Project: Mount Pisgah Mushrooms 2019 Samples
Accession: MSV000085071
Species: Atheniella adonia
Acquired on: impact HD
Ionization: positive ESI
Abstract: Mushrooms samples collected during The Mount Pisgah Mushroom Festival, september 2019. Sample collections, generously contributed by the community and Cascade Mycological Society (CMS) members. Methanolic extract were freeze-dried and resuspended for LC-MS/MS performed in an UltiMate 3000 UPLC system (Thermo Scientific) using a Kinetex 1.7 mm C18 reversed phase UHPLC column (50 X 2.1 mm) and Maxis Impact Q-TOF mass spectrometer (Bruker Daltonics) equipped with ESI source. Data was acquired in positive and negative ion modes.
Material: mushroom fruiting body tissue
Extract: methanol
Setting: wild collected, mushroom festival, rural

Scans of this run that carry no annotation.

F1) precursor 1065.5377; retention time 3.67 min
147.0199,49.6
148.0232,4.3
165.0329,3.8
291.0735,7.9
309.0854,55.5
310.0882,7.8
379.2917,3.2
397.3036,29.5
398.3064,9.0
415.3144,100.0
416.3180,27.9
417.3199,4.9
433.3261,33.3
434.3278,8.2
577.3729,14.8
578.3745,5.9
661.3385,3.2
723.4137,8.4
724.4167,4.6
885.4696,5.8
886.4738,3.4
903.4798,3.8

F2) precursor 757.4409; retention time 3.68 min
147.0203,7.3
163.0376,7.2
277.2015,8.4
279.1424,8.7
285.1727,10.7
351.2052,21.6
369.2157,10.4
395.2876,37.1
396.2889,10.7
397.3019,39.1
398.3074,8.2
413.2986,96.8
414.3031,25.5
415.3146,100.0
416.3183,32.7
427.2615,52.6
428.2635,13.3
431.3101,24.9
432.3136,11.0
433.3256,38.5
434.3271,12.6
755.4207,7.8

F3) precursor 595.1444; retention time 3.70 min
91.0238,1.1
96.9985,3.3
119.0220,4.2
145.0254,1.3
147.0200,66.2
148.0235,7.1
165.0325,4.4
287.0422,100.0
288.0458,17.6
289.0475,2.3
337.1530,1.6
355.2561,1.4
395.2868,3.3
413.2988,4.7
414.2990,1.2
431.3091,1.1
593.3329,1.1

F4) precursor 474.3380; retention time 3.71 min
103.0098,5.4
109.0735,4.4
119.0589,4.2
121.0749,4.6
131.0600,3.4
133.0764,4.8
137.0718,5.6
145.0782,4.6
147.0556,3.7
157.0788,3.4
159.0946,4.5
161.0481,13.5
162.0520,5.3
162.0899,100.0
163.0923,11.0
173.0734,3.5
189.0711,6.4
273.1336,6.4
301.1683,4.4
431.2881,4.4
431.3167,3.7
474.3390,12.0

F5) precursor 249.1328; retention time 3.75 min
79.0215,5.8
81.0379,15.5
91.0238,3.7
95.0557,3.1
105.0403,2.7
107.0577,4.9
109.0362,15.9
111.0164,3.3
119.0583,3.7
125.0327,3.9
133.0767,3.7
135.0554,4.0
137.0347,100.0
138.0389,8.8
143.0617,3.1
145.0762,3.0
147.0551,3.1
151.0521,5.5
157.0783,2.9
161.0733,3.6
185.1125,2.7
247.2294,5.4

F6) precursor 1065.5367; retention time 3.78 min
147.0201,15.0
148.0235,1.5
165.0323,1.5
291.0735,1.0
309.0854,8.7
310.0877,1.6
379.2928,1.4
397.3035,20.0
398.3071,6.1
415.3147,100.0
416.3180,29.2
417.3211,4.3
433.3263,20.3
434.3298,6.1
435.3315,1.0
559.3607,1.3
577.3726,15.9
578.3760,5.5
579.3795,1.3
595.3827,1.3
723.4147,2.3
739.4302,1.7

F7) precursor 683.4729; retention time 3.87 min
236.0753,6.4
252.0715,1.3
277.2046,1.3
293.1981,1.3
333.1942,1.8
349.1904,5.5
350.1901,2.2
351.2048,100.0
352.2082,39.3
353.2199,60.2
354.2237,12.3
355.1754,1.8
355.2262,1.9
357.1934,2.1
359.2063,1.2
385.1830,1.2
430.2140,8.0
431.2184,2.3
620.4409,3.3
664.4336,2.3
680.3914,2.0
681.3841,2.1

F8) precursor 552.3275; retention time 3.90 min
86.0651,3.7
104.0783,28.0
121.0737,3.2
124.9733,5.0
147.0912,3.4
184.0526,100.0
185.0572,5.1
241.1384,22.3
242.1413,3.5
258.0967,4.5
269.1007,4.1
311.1730,6.3
321.2322,3.1
516.3068,9.9
517.3109,2.9
534.3174,13.6
535.3130,5.1
549.3168,5.7
549.3742,3.8
550.3093,5.1
550.3395,6.0
552.3315,14.2

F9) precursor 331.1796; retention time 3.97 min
109.0729,7.6
145.0400,9.6
157.0414,4.7
157.0782,7.6
159.0575,6.2
161.0732,7.3
171.0591,16.3
185.0760,4.3
188.0624,6.4
203.0877,100.0
204.0916,10.1
209.1134,4.3
215.0895,15.0
227.1259,7.1
229.1055,7.7
267.1604,7.9
269.1765,5.3
285.1728,4.9
287.1883,9.0
315.1836,5.4
316.0474,7.8
331.1799,24.1

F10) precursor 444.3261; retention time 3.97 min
86.0651,100.0
87.0686,6.9
93.0396,5.4
95.0557,5.5
107.0572,6.6
109.0724,8.9
119.0583,6.1
121.0744,8.1
132.0763,84.2
133.0768,14.8
135.0911,9.4
147.0931,8.0
149.1084,7.7
155.0831,8.0
161.1107,6.3
165.1044,5.6
177.1064,8.8
195.1179,5.7
254.1963,8.5
277.2025,26.5
326.2213,11.2
385.1824,5.4

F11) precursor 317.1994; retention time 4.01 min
131.0597,14.3
143.0612,12.6
145.0766,10.8
147.0929,10.4
149.0719,15.2
157.0781,14.7
159.0579,10.1
161.0726,16.7
171.0588,22.8
173.0752,9.4
175.0899,8.7
185.0748,8.6
188.0627,21.3
197.1132,9.9
203.0878,100.0
204.0906,10.6
211.1301,8.4
215.0887,11.4
227.1257,11.3
253.1799,8.9
269.1747,11.8
317.1989,17.9

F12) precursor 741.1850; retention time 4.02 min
91.0235,1.0
119.0218,4.4
147.0200,100.0
148.0235,10.1
165.0323,4.8
287.0421,31.9
288.0454,5.5
291.0736,1.0
455.1297,1.9

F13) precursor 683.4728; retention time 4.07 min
351.2050,22.1
352.2081,4.4
353.2208,100.0
354.2242,21.3
355.2268,2.6
369.1863,1.2
387.1976,2.7

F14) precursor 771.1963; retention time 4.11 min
119.0225,4.4
145.0037,3.9
147.0200,100.0
148.0236,9.4
165.0322,3.7
177.0335,25.2
195.1183,4.1
277.2033,4.7
287.0433,7.9
295.2144,3.7
317.0542,34.7
318.0578,5.6
331.1786,3.7
335.2086,8.3
353.2208,17.6
354.2228,4.2
439.2162,6.7
441.2197,5.6
441.2673,3.4
459.2309,11.4
460.2350,4.1
461.2451,11.0

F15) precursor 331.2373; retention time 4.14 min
81.0383,44.3
93.0385,76.5
95.0545,44.8
105.0423,50.4
107.0573,62.2
119.0587,50.1
121.0740,100.0
133.0758,86.1
135.0914,50.8
137.0715,78.2
145.0768,47.8
147.0560,54.5
147.0922,64.4
149.0716,52.1
149.1086,95.2
151.0876,55.3
159.0933,70.9
161.1095,45.5
177.1068,72.9
195.1196,67.2
269.1749,71.4
277.2029,51.4

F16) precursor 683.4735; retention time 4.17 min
277.2036,1.3
286.0556,2.6
317.1966,1.7
333.1932,1.9
334.2234,1.0
335.2105,5.4
336.2128,1.8
349.1899,1.1
351.2048,21.0
352.2084,4.1
353.2208,100.0
354.2241,21.9
355.2259,2.9
367.2368,5.5
368.2408,4.5
369.1881,4.2
373.1903,3.4
387.1977,4.8
510.3543,1.3
681.3509,1.0

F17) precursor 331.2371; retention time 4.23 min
93.0397,49.9
95.0547,94.8
107.0574,100.0
109.0728,65.9
119.0583,56.8
121.0740,73.1
131.0232,74.0
131.0597,50.7
133.0758,54.4
135.0916,45.8
145.0768,67.8
147.0914,50.8
149.0724,53.3
159.0949,53.3
173.1107,52.1
185.1126,56.3
197.1127,52.9
201.0709,59.2
203.0509,66.6
227.0899,47.0
287.1891,46.2
329.1627,95.8

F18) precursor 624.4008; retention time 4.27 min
156.0537,2.9
249.1328,0.6
310.1284,1.2
313.1510,1.1
321.1562,1.1
477.9860,0.8
540.0035,2.1
558.0140,0.6
560.3829,1.7
561.3801,0.9
578.3948,1.9
579.3962,0.8
580.4068,0.6
606.3904,21.1
607.3939,9.6
608.3964,2.0
622.0289,16.6
624.4013,100.0

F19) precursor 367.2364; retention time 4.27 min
81.0383,1.9
93.0390,3.6
95.0548,1.8
107.0574,4.0
109.0732,2.7
119.0587,1.9
121.0736,2.7
123.0898,1.8
133.0765,2.1
145.0748,2.6
147.0930,2.7
151.0882,2.3
159.0932,2.6
163.0880,2.9
253.1819,3.7
269.0939,2.0
269.1706,2.2
270.1778,1.9
312.1934,1.7
351.1710,1.9
365.2230,4.6
367.2365,100.0

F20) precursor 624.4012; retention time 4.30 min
110.0433,0.7
138.0777,1.9
156.0540,4.5
226.0646,0.9
310.1286,1.5
313.1514,0.6
393.9641,0.6
475.9895,0.6
477.9875,1.0
540.0051,2.7
558.0139,1.0
560.3831,1.8
561.3838,0.9
562.3945,0.6
578.3950,2.1
579.3979,1.0
580.4090,0.6
606.3901,24.0
607.3939,9.9
608.3965,2.0
622.0291,21.0
624.4012,100.0

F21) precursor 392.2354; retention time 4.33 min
72.0474,15.1
95.0557,5.1
105.0416,4.6
109.0721,4.5
114.0634,50.2
118.0589,34.7
119.0593,7.6
123.0890,6.8
131.0602,4.6
133.0759,6.4
135.0188,5.0
142.0620,8.6
145.0777,7.6
147.0925,5.3
160.0734,11.1
163.0519,4.2
165.0685,8.0
177.0695,9.4
187.1280,13.1
215.1245,4.4
233.1367,100.0
234.1400,16.4

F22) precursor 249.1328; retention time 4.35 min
79.0215,6.1
81.0378,20.3
91.0239,3.8
93.0395,2.2
95.0555,2.4
105.0408,3.9
107.0567,4.2
109.0363,17.7
111.0158,3.6
119.0582,4.0
125.0333,5.1
131.0599,1.9
133.0757,3.4
135.0549,3.1
137.0344,100.0
138.0388,8.0
143.0604,2.7
147.0571,2.8
151.0517,5.0
157.0777,1.7
161.0730,3.1
185.1117,1.8

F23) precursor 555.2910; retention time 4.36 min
114.0270,3.1
138.0298,2.8
142.0250,1.7
160.0376,31.7
184.0524,3.0
287.1122,1.9
289.1282,100.0
290.1316,16.9
291.1357,2.5
335.2081,5.9
339.2216,1.9
340.2277,2.1
369.1902,1.8
469.3063,2.3
470.3090,9.8
471.3121,2.0
482.3119,1.7
512.3692,1.8
552.2634,5.8
553.2717,7.7
553.3215,2.9
555.2946,3.8

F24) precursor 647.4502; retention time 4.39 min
317.1974,1.5
333.1934,55.8
334.1969,15.8
335.2091,100.0
336.2124,19.5
337.2162,2.7
369.1862,1.0

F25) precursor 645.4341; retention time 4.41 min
190.0674,3.2
195.1168,2.8
236.0750,16.4
252.0708,7.7
277.2026,4.2
299.1869,1.8
315.1827,2.1
317.1998,2.5
325.2248,5.2
326.2274,1.9
329.1620,2.7
330.1644,1.6
331.1786,3.8
333.1931,100.0
334.1968,20.4
335.2090,87.1
336.2126,15.8
337.1921,2.3
337.2240,6.3
347.1753,2.5
642.4166,1.7
643.3832,4.2

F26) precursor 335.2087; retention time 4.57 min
83.0530,3.0
91.0232,3.1
93.0397,2.9
95.0553,5.6
107.0571,5.3
109.0355,2.7
121.0743,3.8
123.0542,4.6
131.0597,3.1
133.0757,2.7
135.0544,4.0
135.0912,2.7
147.0928,3.4
149.0707,2.5
159.0938,3.4
161.1100,2.9
171.0941,3.1
179.1215,3.0
181.1385,3.6
319.2169,4.9
333.1938,3.4
335.2088,100.0

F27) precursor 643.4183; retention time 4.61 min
195.1184,1.2
277.2028,2.7
291.1825,1.2
295.2141,2.9
330.2533,1.0
331.1775,100.0
332.1809,27.7
333.1844,4.1
335.2089,25.3
336.2119,2.5

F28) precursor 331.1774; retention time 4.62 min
79.0220,2.3
81.0379,4.6
91.0233,2.6
93.0396,4.5
95.0554,11.0
107.0566,3.4
109.0729,2.5
119.0581,2.4
121.0738,3.0
133.0756,2.9
135.0913,2.6
147.0927,2.3
256.0580,4.1
268.0588,9.2
284.0550,7.4
285.0626,24.5
286.0669,5.0
313.0595,93.9
314.0650,36.7
315.0685,6.3
329.0914,100.0
331.1777,16.9

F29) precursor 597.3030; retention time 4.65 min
81.0381,2.4
95.0556,4.5
98.9544,4.4
109.0729,3.6
121.0742,2.3
123.0902,2.6
133.0759,2.3
135.0919,2.2
147.0921,2.5
154.9870,15.3
161.1102,2.3
172.9992,4.3
245.2108,3.5
261.0222,4.5
263.2223,5.9
335.0628,3.2
337.2635,100.0
338.2670,24.8
339.2690,2.9
577.3622,9.8
578.3667,3.7
595.3732,10.8

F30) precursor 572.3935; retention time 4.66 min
110.0325,1.4
121.0735,1.4
128.0444,2.3
133.0754,1.4
135.0911,1.4
138.0297,8.4
147.0916,1.3
156.0424,14.4
159.0947,1.6
173.1105,1.8
174.0546,100.0
175.0582,8.6
187.1286,1.5
227.1621,1.4
258.1173,1.7
335.2069,3.0
363.2943,2.0
381.3063,8.8
382.3103,3.0
399.3176,2.7
569.2988,1.2
572.3939,32.6

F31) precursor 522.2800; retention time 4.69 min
81.0384,4.7
95.0555,10.0
104.0783,6.8
107.0575,4.6
109.0726,6.6
121.0740,6.3
123.0901,5.6
133.0767,7.0
172.9998,5.0
177.0314,6.8
184.0531,24.7
185.0565,7.4
335.1740,5.5
337.2639,100.0
338.2663,23.8
433.2495,19.2
434.2538,7.9
505.2896,6.7
519.2697,13.0
519.3245,9.6
520.2752,8.0
520.3279,6.2

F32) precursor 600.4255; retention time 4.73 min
146.0206,4.8
156.0788,19.9
157.0820,1.9
174.0913,3.5
184.0530,1.0
202.0884,100.0
203.0919,10.8
204.0934,1.1
554.4190,2.4
600.4253,5.0

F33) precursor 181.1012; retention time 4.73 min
77.0059,18.8
79.0219,7.8
91.0238,47.9
93.0397,44.2
95.0189,26.0
95.0548,7.1
97.0352,32.6
105.0162,12.2
105.0409,21.0
106.0484,10.7
107.0570,15.3
109.0365,12.8
111.0523,11.5
119.0593,7.2
123.0173,15.0
125.0332,100.0
135.0556,9.4
135.0915,45.8
138.0426,76.6
145.0767,8.2
163.0890,15.6
181.1015,37.9

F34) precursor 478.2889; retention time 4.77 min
67.0200,2.4
81.0380,7.9
83.0538,3.2
93.0394,2.6
95.0554,11.8
97.0719,2.4
105.0408,2.5
107.0571,3.1
109.0730,6.5
119.0586,3.4
121.0740,4.2
123.0898,4.1
133.0754,5.0
135.0912,3.6
137.0351,2.6
147.0928,3.8
161.1098,3.3
263.2238,3.4
306.2677,6.0
337.2639,100.0
338.2674,22.1
339.2699,2.7

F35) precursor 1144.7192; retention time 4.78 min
284.2092,19.6
413.2589,17.2
496.2996,33.3
497.3015,8.8
509.3210,22.0
510.3244,8.0
514.3106,22.2
520.3362,8.0
532.3320,18.0
595.3699,100.0
596.3737,33.8
613.3808,55.0
614.3853,19.4
726.4679,54.0
727.4707,21.8
795.4911,28.1
796.4959,11.9
813.5015,18.1
814.5046,7.7
908.5780,33.6
909.5796,18.4
1013.6206,11.1

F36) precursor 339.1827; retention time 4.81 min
93.0399,4.3
95.0551,7.6
107.0568,7.5
109.0367,4.8
111.0160,13.0
123.0537,8.0
125.0333,13.3
131.0595,5.5
133.0751,4.3
135.0552,8.2
135.0921,6.7
145.0771,6.6
151.0517,11.1
163.0887,4.7
165.0687,7.1
179.1219,6.0
181.1014,4.9
195.1184,5.4
291.2185,12.2
319.2163,79.4
320.2188,16.9
337.2267,100.0

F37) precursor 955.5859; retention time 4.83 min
154.9870,1.7
172.9997,1.3
198.0333,1.2
216.0454,4.3
245.2110,1.1
263.2223,4.1
306.2673,4.9
337.2638,81.9
338.2676,18.2
339.2709,2.6
417.2327,4.2
460.2774,24.4
461.2811,6.6
462.2825,1.2
478.2886,100.0
479.2922,24.9
480.2950,3.8
520.3361,3.2
600.4260,1.1

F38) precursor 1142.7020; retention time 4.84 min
104.0774,9.0
184.0535,12.0
300.2047,6.1
337.2634,12.1
478.2892,22.9
479.2914,7.2
483.2452,4.8
512.2937,7.3
520.3372,100.0
521.3394,28.8
522.3450,5.3
532.3297,6.2
542.3195,26.8
543.3229,8.3
611.3646,14.0
612.3710,5.3
714.4433,8.4
843.4917,9.1
844.4902,4.0
1124.6909,9.2
1125.6968,4.2
1142.7008,17.1

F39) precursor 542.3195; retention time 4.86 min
86.0649,4.3
104.0781,32.8
105.0815,2.0
144.0778,1.9
146.9578,19.9
176.9716,1.0
184.0526,3.5
337.2642,11.7
338.2675,2.6
359.2465,1.1
439.2159,2.4
483.2444,100.0
484.2476,26.1
485.2505,4.6
502.3268,1.0
542.3197,14.4

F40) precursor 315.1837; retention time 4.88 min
117.0426,2.2
129.0440,2.6
131.0598,5.4
145.0405,7.5
147.0565,7.8
157.0418,6.2
159.0943,2.0
171.0587,12.6
171.0950,2.2
172.0635,2.1
173.0744,4.1
187.0914,100.0
188.0950,12.6
199.0925,15.4
200.0962,2.1
209.1140,5.9
213.1091,15.1
214.1128,2.4
227.1260,7.8
251.1642,2.1
269.1756,4.8
315.1840,13.2

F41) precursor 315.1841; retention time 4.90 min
117.0427,4.6
131.0596,8.6
137.0347,12.8
145.0408,8.8
147.0568,12.2
149.0723,11.5
157.0416,7.7
159.0940,4.6
163.0893,4.9
171.0587,16.0
173.0747,4.8
175.0903,11.8
187.0917,100.0
188.0950,10.9
189.1066,5.8
199.0926,16.6
209.1136,7.2
213.1093,17.8
227.1262,7.4
269.1762,4.7
271.1923,12.0
315.1848,11.1

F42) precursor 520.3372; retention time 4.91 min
86.0649,4.4
95.0554,1.0
104.0780,21.0
105.0817,1.3
109.0730,1.3
121.0743,1.1
124.9735,5.8
159.0932,1.2
184.0529,100.0
185.0562,6.1
258.0954,2.2
337.2638,4.7
338.2652,1.1
363.2957,2.5
502.3256,4.8
503.3322,1.0
520.3360,15.3

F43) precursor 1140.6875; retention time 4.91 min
270.1919,19.7
298.1888,60.0
492.2661,17.8
510.2770,53.2
532.3307,25.0
581.3568,14.9
609.3509,90.1
610.3535,28.9
627.3583,14.5
631.4048,17.2
696.4313,17.5
714.4434,61.6
715.4447,26.4
722.4371,17.0
740.4464,15.7
825.4778,15.7
843.4872,69.0
844.4915,26.9
1122.6768,59.2
1123.6759,33.0
1124.6823,13.8
1140.6873,100.0

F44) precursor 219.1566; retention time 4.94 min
81.0376,24.7
91.0235,16.8
93.0399,19.2
95.0556,13.6
105.0410,15.8
107.0572,17.4
109.0359,18.4
115.0272,12.9
117.0424,15.5
119.0581,9.0
121.0380,98.6
121.0740,6.5
122.0414,8.5
131.0588,7.7
135.0550,100.0
136.0583,7.2
137.1073,6.3
145.0771,15.1
151.0878,6.4
159.0936,12.6
163.0885,6.5
177.1059,6.0

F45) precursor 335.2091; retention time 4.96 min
81.0371,22.8
95.0547,21.0
105.0407,22.6
119.0569,16.2
121.0743,33.5
133.0755,29.6
135.0916,28.5
143.0613,19.3
145.0777,26.2
147.0577,17.6
147.0929,25.7
149.0712,31.2
150.0757,17.6
153.0664,19.8
159.0929,23.4
161.1098,22.6
185.1115,17.9
187.0907,17.3
253.1768,18.7
271.1911,18.5
333.1935,36.1
335.2073,100.0

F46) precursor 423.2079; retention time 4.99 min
95.0555,5.4
131.0594,7.0
140.9907,6.0
155.0624,32.2
156.0658,7.4
159.0946,16.8
169.0796,6.5
171.0946,8.8
173.1114,16.2
174.1148,4.3
183.0965,8.7
185.1125,5.0
197.1133,26.4
198.1158,4.7
211.1300,7.6
225.1465,24.7
226.1500,7.7
267.1957,18.2
268.1993,10.0
407.2119,100.0
408.2162,15.9
423.2080,61.6

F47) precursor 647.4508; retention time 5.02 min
195.1190,6.4
235.1143,18.4
271.1926,4.5
272.1996,4.5
277.2035,7.7
278.2065,4.1
279.2172,5.7
301.2047,36.5
302.2079,6.8
313.1678,4.8
315.1844,8.5
317.1981,5.0
318.2071,5.8
319.2128,6.7
333.1954,5.0
335.2093,96.7
336.2121,19.7
337.2205,5.5
349.2256,100.0
350.2283,19.6
351.2298,4.0
645.3965,5.2

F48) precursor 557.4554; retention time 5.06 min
95.0558,9.6
105.0407,7.0
109.0720,8.0
119.0584,10.8
123.0907,7.9
131.0602,7.6
133.0756,9.8
145.0769,8.6
147.0928,10.2
149.1087,6.0
158.0949,8.0
161.1093,12.6
173.1117,6.4
175.1274,11.1
187.1281,6.6
201.1445,7.6
317.2363,6.8
331.2519,6.5
521.4327,12.7
539.4441,11.9
555.3664,7.7
557.4546,100.0

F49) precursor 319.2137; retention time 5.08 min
95.0553,4.1
107.0572,3.8
109.0361,8.5
119.0587,2.9
121.0741,3.2
123.0538,48.9
124.0578,2.6
133.0750,2.9
135.0547,8.2
137.0705,4.5
145.0777,3.2
147.0940,2.9
149.0721,3.6
159.0939,3.3
179.1220,100.0
180.1255,5.5
193.1398,2.8
205.1397,3.0
265.1657,37.2
266.1693,5.1
303.2193,5.1
319.2146,2.6

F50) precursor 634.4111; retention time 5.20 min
144.0564,6.9
149.0366,1.7
187.1276,1.5
190.0666,15.2
191.0703,1.6
208.0775,1.6
236.0755,100.0
237.0791,13.9
255.1958,1.7
277.2033,4.0
299.1891,1.4
317.1978,7.7
318.2012,1.7
339.1836,6.2
340.1869,1.5
363.2964,3.1
381.3076,8.7
382.3106,3.0
399.3183,2.8
588.4049,2.8
589.4075,1.5
634.4103,8.7

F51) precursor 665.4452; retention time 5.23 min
253.1800,2.6
271.1911,2.2
277.2017,3.0
299.1890,2.8
315.1827,2.6
317.1976,54.4
318.2010,12.5
319.2101,2.2
335.2091,20.7
336.2120,4.5
349.2244,3.7
351.2054,11.8
353.2206,100.0
354.2242,19.9
355.2264,2.5
365.1269,3.4
371.2109,8.9
372.2147,2.1
389.2208,2.6
647.4543,2.7
662.4333,2.4
663.4429,13.6

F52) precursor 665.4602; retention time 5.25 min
235.1136,1.4
317.1972,4.6
333.1926,1.0
335.2091,17.1
336.2129,3.9
349.2241,1.0
351.2062,2.0
353.2205,100.0
354.2242,20.9
355.2259,2.3
483.3620,2.0
521.3819,1.3
663.4468,3.8
665.4609,59.8

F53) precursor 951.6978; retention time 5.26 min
401.2595,25.9
402.2630,6.3
403.2673,1.1
487.3359,100.0
488.3392,31.9
489.3419,5.0

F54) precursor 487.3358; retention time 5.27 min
108.0261,3.4
109.0732,1.6
120.0274,1.4
121.0356,8.6
121.0743,1.7
139.0496,1.4
147.0925,1.3
159.0943,1.2
187.1272,1.2
205.1010,2.2
206.1089,14.6
207.1133,1.9
219.1169,2.8
303.1810,23.9
304.1857,6.2
305.1927,2.3
317.1983,3.1
401.2589,100.0
402.2625,25.9
403.2674,3.6
467.3087,1.5
487.3353,24.2

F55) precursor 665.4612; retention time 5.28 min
171.0938,1.5
195.0807,2.1
253.1793,1.5
271.1912,1.0
299.1889,1.1
315.1837,1.2
317.1989,2.7
319.2116,2.1
335.2090,17.1
336.2111,3.8
349.2284,1.6
351.2050,4.7
353.2205,100.0
354.2236,19.9
355.2248,2.5
371.2110,1.1
662.4317,1.0
663.4435,9.5
665.4606,51.2

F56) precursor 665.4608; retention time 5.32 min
235.1150,1.1
335.2090,12.4
336.2117,2.2
353.2205,100.0
354.2238,20.3
355.2267,2.6
663.4402,1.1
665.4610,50.0

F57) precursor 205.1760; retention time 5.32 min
77.0062,4.8
79.0218,14.0
81.0379,27.3
91.0234,22.8
93.0394,69.0
94.0432,4.6
95.0190,3.0
95.0559,10.8
103.0252,3.2
105.0156,4.6
105.0411,19.7
106.0472,3.8
107.0568,20.9
108.0603,1.9
109.0727,5.8
119.0577,6.7
121.0743,100.0
122.0771,6.7
123.0891,2.2
133.0510,1.9
135.0913,7.0
149.1085,16.5

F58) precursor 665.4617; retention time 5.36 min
195.0811,1.5
299.1880,1.2
319.2137,9.2
320.2167,1.5
335.2089,9.2
336.2131,2.1
351.2048,3.7
353.2205,100.0
354.2242,21.5
355.2271,2.9
365.2462,1.0
367.2383,1.7
371.2117,2.0
373.2256,3.3
663.4431,4.9
665.4611,44.1

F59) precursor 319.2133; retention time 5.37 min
105.0412,6.3
109.0367,5.8
109.0721,8.0
119.0582,7.6
123.0528,8.2
133.0742,6.4
135.0551,56.4
136.0579,16.0
143.0595,6.1
145.0767,8.8
147.0933,9.2
149.0718,8.6
159.0959,7.6
161.0738,8.5
163.0907,5.9
177.1062,26.4
179.1217,11.6
189.1082,6.0
263.1488,6.0
271.1896,5.6
317.1995,14.1
319.2131,100.0

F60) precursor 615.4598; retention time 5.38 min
107.0568,2.9
109.0716,2.4
131.0589,2.3
132.0763,3.4
135.0918,2.1
147.0936,2.1
171.0947,6.4
173.1104,3.5
187.0929,2.1
211.1298,3.0
251.1632,3.2
253.1797,7.1
255.1949,3.2
269.1745,2.5
271.1914,2.4
299.1893,5.1
317.1975,16.0
318.1998,3.2
319.2132,100.0
320.2169,21.8
321.2224,4.5
613.3962,7.3

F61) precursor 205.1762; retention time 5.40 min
77.0062,5.3
79.0222,17.9
81.0378,34.4
91.0234,27.0
93.0393,87.3
94.0436,4.7
95.0188,4.7
95.0561,11.4
103.0247,3.3
105.0163,5.7
105.0411,24.6
106.0474,4.5
107.0567,24.8
109.0727,5.2
119.0577,6.7
121.0743,100.0
122.0776,8.2
123.0899,4.1
133.0514,2.7
135.0914,8.0
147.0927,2.4
149.1084,17.7

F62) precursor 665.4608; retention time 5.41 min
171.0945,7.3
173.1123,6.4
184.0522,14.9
236.0742,9.2
269.1757,5.2
299.1862,8.0
315.1839,8.8
317.1992,10.7
319.2153,7.1
331.1816,6.8
333.1952,5.3
335.2097,33.1
336.2141,6.9
349.2293,7.4
351.2053,19.4
351.2394,5.7
353.2205,100.0
354.2251,25.7
662.4304,13.0
663.3500,5.7
663.4404,32.0
665.4600,78.8

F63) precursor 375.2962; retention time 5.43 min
95.0556,15.0
157.0778,45.1
183.0952,14.2
195.0979,32.1
197.1121,18.6
207.1007,18.5
208.1075,18.3
209.1127,46.9
211.1304,14.4
221.1160,18.8
222.1236,12.7
223.1295,28.5
224.1366,13.5
233.1166,14.4
234.1251,13.9
235.1308,58.4
236.1379,18.6
249.1486,89.4
250.1553,66.8
251.1634,39.5
261.1540,11.9
375.2964,100.0
